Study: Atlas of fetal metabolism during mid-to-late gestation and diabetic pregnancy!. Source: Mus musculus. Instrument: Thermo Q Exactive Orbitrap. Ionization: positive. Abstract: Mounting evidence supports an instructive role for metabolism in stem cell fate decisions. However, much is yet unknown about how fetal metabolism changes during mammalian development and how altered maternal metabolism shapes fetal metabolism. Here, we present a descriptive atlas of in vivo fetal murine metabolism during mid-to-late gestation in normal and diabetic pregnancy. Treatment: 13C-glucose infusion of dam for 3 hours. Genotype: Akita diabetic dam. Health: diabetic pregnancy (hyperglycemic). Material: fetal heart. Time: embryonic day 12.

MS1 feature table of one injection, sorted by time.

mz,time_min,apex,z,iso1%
435.0829,4.00,2.2e4,-,-
181.0524,4.00,2.1e4,-,-
336.1919,4.00,2.0e4,-,-
166.1015,4.00,2.0e4,-,-
143.1177,4.00,2.0e4,-,-
345.1103,4.00,2.0e4,-,-
131.0490,4.00,1.9e4,-,-
117.0659,4.00,1.6e4,-,-
207.1126,4.00,1.6e4,-,-
526.2167,4.00,1.5e4,-,-
167.1063,4.00,1.4e4,-,-
172.1096,4.00,1.1e4,-,-
352.1227,4.00,1.0e4,-,-
298.1137,4.06,8.0e4,-,-
159.1206,4.06,6.3e4,-,-
248.1691,4.06,4.4e4,-,-
462.1891,4.06,4.0e4,-,-
270.1539,4.06,4.0e4,-,-
167.0831,4.06,3.4e4,-,-
781.2532,4.06,2.3e4,1,64
254.1227,4.06,2.2e4,-,-
248.0634,4.06,2.2e4,-,-
319.1391,4.06,1.8e4,-,-
229.2351,4.06,1.4e4,-,-
405.1983,4.06,1.3e4,-,-
196.1175,4.06,1.2e4,-,-
324.1279,4.11,4.4e4,-,-
227.1384,4.11,4.2e4,-,-
117.1023,4.11,3.3e4,-,-
198.1332,4.11,2.3e4,-,-
302.1590,4.11,1.7e4,-,-
232.1286,4.11,1.6e4,-,-
158.0960,4.11,1.4e4,-,-
255.1337,4.11,1.4e4,-,-
241.1276,4.11,1.3e4,-,-
159.0624,4.17,8.7e4,-,-
139.0976,4.17,7.7e4,-,-
298.1660,4.17,5.9e4,-,-
168.0946,4.17,4.2e4,-,-
384.0667,4.17,4.0e4,-,-
166.0965,4.17,3.7e4,-,-
400.1599,4.17,3.3e4,-,-
166.1432,4.17,3.3e4,-,-
252.1240,4.17,3.2e4,-,-
205.0471,4.17,2.4e4,-,-
263.1094,4.17,1.7e4,-,-
478.1452,4.17,1.6e4,-,-
480.1605,4.17,1.4e4,-,-
119.0703,4.22,1.6e5,-,-
212.1271,4.22,1.1e5,-,-
573.1722,4.22,7.8e4,1,22
281.1395,4.22,4.9e4,-,-
101.0600,4.22,4.3e4,-,-
258.0803,4.22,3.5e4,-,-
330.0586,4.22,3.5e4,-,-
302.1239,4.22,3.0e4,-,-
166.0311,4.22,2.1e4,-,-
303.1206,4.22,1.7e4,-,-
178.0858,4.22,1.6e4,-,-
461.1376,4.22,1.1e4,-,-
104.0822,4.22,1.1e4,-,-
212.0864,4.27,8.6e4,-,-
212.0638,4.27,7.4e4,-,-
254.1397,4.27,2.4e4,-,-
100.1121,4.27,1.9e4,-,-
201.1230,4.27,1.9e4,-,-
144.1205,4.27,1.5e4,-,-
345.0571,4.27,1.4e4,-,-
95.0607,4.27,1.3e4,-,-
447.1592,4.27,1.0e4,-,-
212.0840,4.33,1.0e5,-,-
159.0275,4.33,9.7e4,-,-
200.2370,4.33,8.8e4,-,-
129.1022,4.33,5.6e4,-,-
175.0013,4.33,2.7e4,-,-
595.1539,4.33,1.8e4,-,-
432.1786,4.33,1.2e4,-,-
193.0944,4.38,1.8e5,1,10
212.1307,4.38,7.3e4,-,-
132.0956,4.38,6.9e4,-,-
268.1746,4.38,4.6e4,-,-
132.1220,4.38,4.4e4,-,-
231.1074,4.38,3.3e4,-,-
176.0655,4.38,3.3e4,-,-
438.1952,4.38,1.9e4,-,-
412.2335,4.38,1.8e4,-,-
138.0426,4.38,1.4e4,-,-
132.0850,4.44,1.8e5,1,7
168.0764,4.44,1.1e5,-,-
298.1850,4.44,9.0e4,-,-
204.0428,4.44,7.0e4,-,-
217.0677,4.44,6.5e4,-,-
85.0281,4.44,6.4e4,-,-
161.0918,4.44,5.1e4,-,-
344.1920,4.44,3.9e4,-,-
350.1434,4.44,3.7e4,-,-
212.0103,4.44,3.0e4,-,-
409.0672,4.44,2.3e4,-,-
253.1286,4.44,2.1e4,-,-
267.1331,4.44,2.0e4,-,-
244.0889,4.44,1.8e4,-,-
307.0926,4.44,1.7e4,-,-
189.1227,4.44,1.6e4,-,-
535.2414,4.44,1.4e4,-,-
161.1282,4.44,1.3e4,-,-
231.0735,4.49,9.5e4,-,-
197.1128,4.49,9.0e4,-,-
132.1415,4.49,8.2e4,-,-
222.1070,4.49,8.0e4,1,18
192.0651,4.49,7.6e4,-,-
240.1085,4.49,6.8e4,-,-
212.1756,4.49,6.7e4,-,-
241.0788,4.49,5.5e4,-,-
163.0790,4.49,5.0e4,-,-
420.1785,4.49,4.3e4,-,-
132.1084,4.49,4.3e4,-,-
164.0826,4.49,4.1e4,-,-
133.1076,4.49,3.8e4,-,-
134.1084,4.49,3.2e4,-,-
312.1100,4.49,2.8e4,-,-
387.0853,4.49,2.2e4,-,-
204.0700,4.49,1.7e4,-,-
112.0758,4.49,1.6e4,-,-
132.1173,4.54,1.2e5,-,-
205.1202,4.54,1.2e5,-,-
200.1756,4.54,1.0e5,-,-
204.1636,4.54,1.0e5,-,-
76.0762,4.54,8.8e4,-,-
204.1977,4.54,8.2e4,-,-
198.0870,4.54,7.8e4,-,-
204.1070,4.54,5.4e4,-,-
204.0954,4.54,5.2e4,-,-
132.1231,4.54,4.9e4,-,-
102.0664,4.54,4.8e4,-,-
204.0791,4.54,4.4e4,-,-
204.1453,4.54,4.3e4,-,-
350.1911,4.54,2.9e4,-,-
206.0959,4.54,2.5e4,-,-
212.1485,4.54,1.8e4,-,-
152.0703,4.54,1.7e4,-,-
187.1074,4.60,1.4e5,1,13
132.0864,4.60,1.3e5,1,9
132.0610,4.60,1.2e5,-,-
370.2325,4.60,1.2e5,1,23
132.1058,4.60,8.4e4,-,-
126.0774,4.60,8.1e4,-,-
204.1034,4.60,5.1e4,-,-
107.9669,4.60,4.9e4,-,-
190.0821,4.60,3.5e4,-,-
106.0864,4.60,3.0e4,-,-
197.9805,4.60,2.5e4,-,-
404.0308,4.60,2.3e4,-,-
206.1392,4.60,2.1e4,-,-
115.0866,4.60,2.1e4,-,-
144.1216,4.60,1.6e4,-,-
258.0939,4.60,1.2e4,-,-
445.1635,4.65,1.4e5,1,17
392.1470,4.65,7.4e4,1,23
133.0989,4.65,6.5e4,-,-
173.1281,4.65,3.8e4,-,-
514.3106,4.65,3.7e4,-,-
216.0859,4.65,3.6e4,-,-
530.1408,4.65,2.9e4,-,-
159.0761,4.65,2.7e4,-,-
286.1581,4.65,2.5e4,-,-
177.0857,4.65,2.4e4,-,-
117.1388,4.65,2.2e4,-,-
674.2114,4.65,2.1e4,-,-
206.0664,4.65,1.8e4,-,-
238.1796,4.65,1.5e4,-,-
84.0811,4.65,1.4e4,-,-
186.1121,4.70,1.4e5,1,9
164.0914,4.70,1.2e5,-,-
85.0281,4.70,1.0e5,-,-
342.3104,4.70,9.8e4,1,28
132.1069,4.70,9.4e4,-,-
319.0535,4.70,8.9e4,-,-
209.0682,4.70,7.5e4,-,-
145.0492,4.70,5.8e4,-,-
413.3723,4.70,4.3e4,-,-
132.0798,4.70,3.1e4,-,-
491.2517,4.70,2.8e4,-,-
191.1022,4.70,2.6e4,-,-
132.0921,4.70,2.3e4,-,-
394.1880,4.70,1.7e4,-,-
157.1220,4.70,1.4e4,-,-
117.0659,4.70,1.3e4,-,-
747.2691,4.76,1.0e5,1,43
217.1176,4.76,8.4e4,-,-
259.1028,4.76,6.7e4,-,-
150.0510,4.76,6.4e4,-,-
280.1380,4.76,6.0e4,-,-
140.0340,4.76,5.6e4,-,-
155.0447,4.76,5.1e4,-,-
134.0342,4.76,4.3e4,-,-
127.1230,4.76,4.2e4,-,-
286.0960,4.76,3.2e4,-,-
321.2009,4.76,3.2e4,-,-
414.1290,4.76,2.9e4,-,-
211.0683,4.76,2.6e4,-,-
